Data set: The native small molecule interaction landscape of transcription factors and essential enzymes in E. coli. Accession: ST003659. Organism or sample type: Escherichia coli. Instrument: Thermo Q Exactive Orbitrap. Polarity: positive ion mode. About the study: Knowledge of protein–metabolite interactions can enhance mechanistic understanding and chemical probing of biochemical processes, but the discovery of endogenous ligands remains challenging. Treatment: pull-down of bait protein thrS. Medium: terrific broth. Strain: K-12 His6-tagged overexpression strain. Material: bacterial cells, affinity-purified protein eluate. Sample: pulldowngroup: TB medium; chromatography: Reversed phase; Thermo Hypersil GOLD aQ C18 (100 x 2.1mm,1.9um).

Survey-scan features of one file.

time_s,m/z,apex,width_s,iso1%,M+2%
168,244.025,2.5e4,19,-,-
170,279.084,7.0e4,56,-,-
170,159.149,4.5e4,10,-,-
173,192.052,5.9e4,91,-,-
173,221.891,3.3e4,10,-,-
174,146.153,2.9e4,6,-,-
178,338.009,5.5e4,31,-,-
178,117.959,5.0e4,47,-,-
178,317.218,4.2e4,9,-,-
178,201.069,4.2e4,37,-,-
179,260.063,4.7e4,9,-,-
179,219.085,4.0e4,10,-,-
179,258.023,3.5e4,8,-,-
180,303.103,4.7e4,6,-,-
183,238.245,7.1e4,23,-,-
184,117.986,4.0e4,27,-,-
184,375.139,3.9e4,13,-,-
186,118.259,3.7e4,35,-,-
186,146.153,3.4e4,13,-,-
187,224.257,3.6e4,27,-,-
188,187.113,4.5e4,8,-,-
189,132.138,5.9e4,81,-,-
189,292.180,4.8e4,8,-,-
191,117.959,5.2e4,17,-,-
191,457.996,4.2e4,17,-,-
192,180.101,4.5e4,28,-,-
193,139.987,5.5e4,44,-,-
193,184.888,4.1e4,12,-,-
193,134.117,3.7e4,9,-,-
197,314.902,4.5e4,15,-,-
197,118.153,3.3e4,12,-,-
198,152.070,3.6e4,27,-,-
201,186.911,4.9e4,31,-,-
205,402.295,5.5e4,14,-,-
205,341.996,4.0e4,9,-,-
206,184.888,4.7e4,10,-,-
209,202.216,5.6e4,47,-,-
209,367.148,4.2e4,51,-,-
210,404.179,7.3e4,18,-,-
210,380.873,3.5e4,13,-,-
